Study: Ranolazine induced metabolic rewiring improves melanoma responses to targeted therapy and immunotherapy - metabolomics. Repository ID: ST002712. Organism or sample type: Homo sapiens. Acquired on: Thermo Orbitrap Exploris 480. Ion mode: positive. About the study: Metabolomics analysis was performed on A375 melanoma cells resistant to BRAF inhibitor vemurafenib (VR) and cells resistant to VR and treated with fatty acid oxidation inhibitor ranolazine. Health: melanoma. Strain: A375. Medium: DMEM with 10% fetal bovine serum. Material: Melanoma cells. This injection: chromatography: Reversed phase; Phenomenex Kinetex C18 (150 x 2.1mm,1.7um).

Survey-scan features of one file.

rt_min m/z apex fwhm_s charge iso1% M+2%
3.78 788.566 8.0e4 2 2 113 -
3.78 790.576 7.9e4 2 - - -
3.78 822.601 7.5e4 2 - - -
3.78 176.143 7.4e4 2 - - -
3.78 692.559 7.3e4 2 - - -
3.78 170.118 7.2e4 2 - - -
3.78 136.062 7.1e4 2 - - -
3.78 690.543 7.0e4 1 - - -
3.78 820.621 6.9e4 2 - - -
3.78 86.728 6.8e4 1 - - -
3.78 175.090 6.3e4 3 - - -
3.78 717.563 5.9e4 1 - - -
3.78 233.150 5.6e4 1 - - -
3.78 376.176 5.5e4 2 - - -
3.78 320.256 4.9e4 2 - - -
3.78 187.126 4.5e4 3 - - -
3.79 772.585 9.3e5 2 1 51 12
3.79 810.602 8.2e5 3 1 53 19
3.79 798.542 5.5e5 1 1 41 -
3.79 230.140 4.2e5 2 - - -
3.79 794.606 3.2e5 1 1 47 -
3.79 836.617 3.2e5 2 1 50 -
3.79 766.574 2.5e5 2 1 38 -
3.79 188.024 2.4e5 1 - - -
3.79 81.395 2.3e5 2 - - -
3.79 84.286 2.2e5 2 - - -
3.79 796.527 2.1e5 1 1 52 -
3.79 770.510 2.0e5 2 1 48 -
3.79 824.558 2.0e5 1 1 63 -
3.79 768.590 1.9e5 2 1 69 -
3.79 114.091 1.7e5 1 - - -
3.79 194.154 1.6e5 2 - - -
3.79 856.583 1.6e5 2 - - -
3.79 103.087 1.4e5 3 - - -
3.79 298.274 1.4e5 2 - - -
3.79 186.149 8.5e4 2 - - -
3.79 269.138 8.2e4 2 - - -
3.79 807.069 8.2e4 2 - - -
3.79 717.591 6.6e4 1 - - -
3.79 157.134 5.6e4 3 - - -
3.79 226.217 3.1e5 1 - - -
3.79 224.989 2.5e5 2 - - -
3.79 200.972 2.3e5 2 - - -
3.79 221.994 1.3e5 1 - - -
3.79 121.065 6.3e4 3 - - -
3.79 764.523 6.1e4 3 - - -
3.79 81.047 3.7e5 2 - - -
3.79 354.932 2.1e5 1 - - -
3.79 254.248 1.2e5 2 - - -
3.80 115.963 3.1e5 3 - - -
3.80 431.756 9.1e5 3 - - -
3.80 248.148 7.0e5 3 - - -
3.80 343.286 5.6e5 3 2 66 -
3.80 178.991 3.8e5 4 - - -
3.80 405.750 3.2e5 2 2 80 -
3.80 860.509 2.4e5 1 - - -
3.81 142.959 9.4e5 3 - - -
3.81 246.862 8.7e5 2 - - -
3.81 241.204 8.2e5 2 - - -
3.81 493.729 7.6e5 1 2 53 -
3.81 413.756 7.5e5 2 2 61 -
3.81 226.012 7.5e5 2 - - -
3.81 466.706 7.4e5 2 2 52 -
3.81 140.962 7.1e5 2 - - -
3.81 286.892 6.7e5 2 - - -
3.81 406.758 6.5e5 2 - - -
3.81 264.132 6.4e5 2 - - -
3.81 504.346 6.2e5 1 - - -
3.81 175.492 5.2e5 2 - - -
3.81 494.730 5.1e5 2 - - -
3.81 142.991 4.7e5 3 - - -
3.81 424.766 4.3e5 2 - - -
3.81 481.722 4.1e5 2 2 38 -
3.81 288.890 4.0e5 2 - - -
3.81 478.329 4.0e5 3 - - -
3.81 480.215 3.9e5 2 - - -
3.81 332.911 3.9e5 2 - - -
3.81 164.991 3.5e5 2 - - -
3.81 222.033 3.2e5 3 - - -
3.81 100.932 3.2e5 3 - - -
3.81 96.515 3.2e5 4 - - -
3.81 131.022 3.0e5 3 - - -
3.81 143.981 2.9e5 4 - - -
3.81 445.771 2.7e5 2 - - -
3.81 208.015 2.7e5 3 - - -
3.81 379.250 2.5e5 2 - - -
3.81 787.543 2.5e5 2 - - -
3.81 449.726 2.5e5 4 - - -
3.81 313.929 2.4e5 2 - - -
3.81 318.792 2.1e5 1 - - -
3.81 502.235 2.0e5 2 - - -
3.81 268.661 2.0e5 2 - - -
3.81 428.269 9.8e5 2 2 68 -
3.81 172.006 7.0e5 3 - - -
3.81 169.977 6.9e5 3 - - -
3.81 359.819 6.8e5 3 - - -
3.81 91.009 6.7e5 3 - - -
3.81 119.528 6.2e5 3 - - -
3.81 92.504 5.9e5 4 - - -
3.81 418.748 5.1e5 2 - - -
3.81 98.016 4.8e5 3 - - -
3.81 327.919 4.6e5 2 - - -
3.81 167.986 4.4e5 3 - - -
3.81 155.987 4.3e5 4 - - -
3.81 213.946 3.6e5 2 - - -
3.81 291.885 3.2e5 2 - - -
3.81 392.743 3.2e5 3 2 65 -
3.81 131.032 3.2e5 4 - - -
3.81 131.023 3.1e5 3 - - -
3.81 92.014 2.9e5 3 - - -
3.81 92.006 2.9e5 2 - - -
3.81 67.996 2.9e5 5 - - -
3.81 72.937 2.5e5 4 - - -
3.81 196.994 2.4e5 2 - - -
3.81 290.887 2.4e5 4 - - -
3.81 211.011 2.2e5 2 - - -
3.81 165.983 2.1e5 4 - - -
3.81 92.005 2.1e5 4 - - -
3.81 133.032 1.9e5 1 - - -
3.82 234.132 9.2e5 4 - - -
3.82 122.964 9.1e5 2 - - -
3.82 432.764 9.1e5 2 2 74 -
3.82 117.028 8.0e5 4 - - -
3.82 161.995 7.9e5 2 - - -
3.82 129.536 6.5e5 2 - - -
3.82 203.022 6.5e5 3 - - -
3.82 107.020 6.2e5 1 - - -
3.82 184.001 6.0e5 2 - - -
3.82 101.509 5.5e5 3 - - -
3.82 133.033 4.7e5 2 - - -
3.82 206.018 4.0e5 2 - - -
3.82 128.951 3.9e5 3 - - -
3.82 69.994 3.8e5 3 - - -
3.82 270.106 3.8e5 2 - - -
3.82 96.961 3.3e5 3 - - -
3.82 228.008 3.1e5 3 - - -
3.82 331.914 3.1e5 3 - - -
3.82 89.003 2.9e5 3 - - -
3.82 120.526 2.7e5 4 - - -
3.82 444.764 2.7e5 2 - - -
3.82 101.012 2.5e5 4 - - -
3.82 254.645 2.2e5 3 - - -
3.82 488.226 2.1e5 2 - - -
3.82 150.996 2.1e5 4 - - -
3.82 190.978 1.9e5 1 - - -
3.82 409.724 1.5e5 2 - - -
3.82 267.268 1.4e5 4 - - -
3.82 196.017 9.3e5 3 - - -
3.82 132.035 8.9e5 2 - - -
3.82 117.530 8.2e5 2 - - -
3.82 91.006 8.0e5 5 - - -
3.82 479.713 7.4e5 2 - - -
3.82 114.964 7.2e5 4 - - -
3.82 113.528 6.5e5 2 - - -
3.82 421.767 6.4e5 2 2 33 -
3.82 169.006 6.3e5 3 - - -
3.82 87.004 6.2e5 3 - - -
3.82 119.025 6.0e5 3 - - -
3.82 125.536 5.9e5 2 - - -
3.82 139.041 5.6e5 3 - - -
3.82 108.023 5.2e5 2 - - -
3.82 112.967 5.1e5 2 - - -
3.82 432.257 4.8e5 2 - - -
3.82 407.259 4.4e5 2 - - -
3.82 394.743 4.1e5 3 - - -
3.82 153.993 4.0e5 4 - - -
3.82 127.979 3.9e5 4 - - -
3.82 249.593 3.9e5 5 - - -
3.82 456.168 3.7e5 3 - - -
3.82 145.954 3.6e5 3 - - -
3.82 120.026 3.6e5 2 - - -
3.82 414.755 3.4e5 2 - - -
3.82 107.517 3.0e5 1 - - -
3.82 398.762 2.7e5 5 2 76 -
3.82 386.751 2.6e5 2 - - -
3.82 155.974 2.5e5 3 - - -
3.82 119.514 2.4e5 2 - - -
3.82 424.260 2.4e5 2 - - -
3.82 505.749 2.1e5 2 - - -
3.82 473.713 2.1e5 2 - - -
3.82 488.728 2.1e5 1 - - -
3.82 172.978 2.0e5 3 - - -
3.82 118.028 1.8e5 3 - - -
3.82 392.761 1.8e5 2 - - -
3.82 501.235 1.7e5 2 - - -
3.83 119.029 8.9e5 3 - - -
3.83 84.081 4.9e5 8 - - -
3.83 441.277 4.7e5 3 - - -
3.83 102.553 4.2e5 5 - - -
3.83 100.014 3.6e5 4 - - -
3.83 419.250 3.2e5 2 - - -
3.83 492.721 3.0e5 2 - - -
3.83 197.001 2.9e5 3 - - -
3.83 157.974 2.8e5 3 - - -
3.83 423.759 2.6e5 3 - - -
3.83 413.780 2.3e5 4 - - -
3.83 137.000 1.3e5 2 - - -
3.83 401.249 5.0e5 1 - - -
3.83 113.518 3.7e5 3 - - -
3.83 433.819 3.4e5 2 - - -
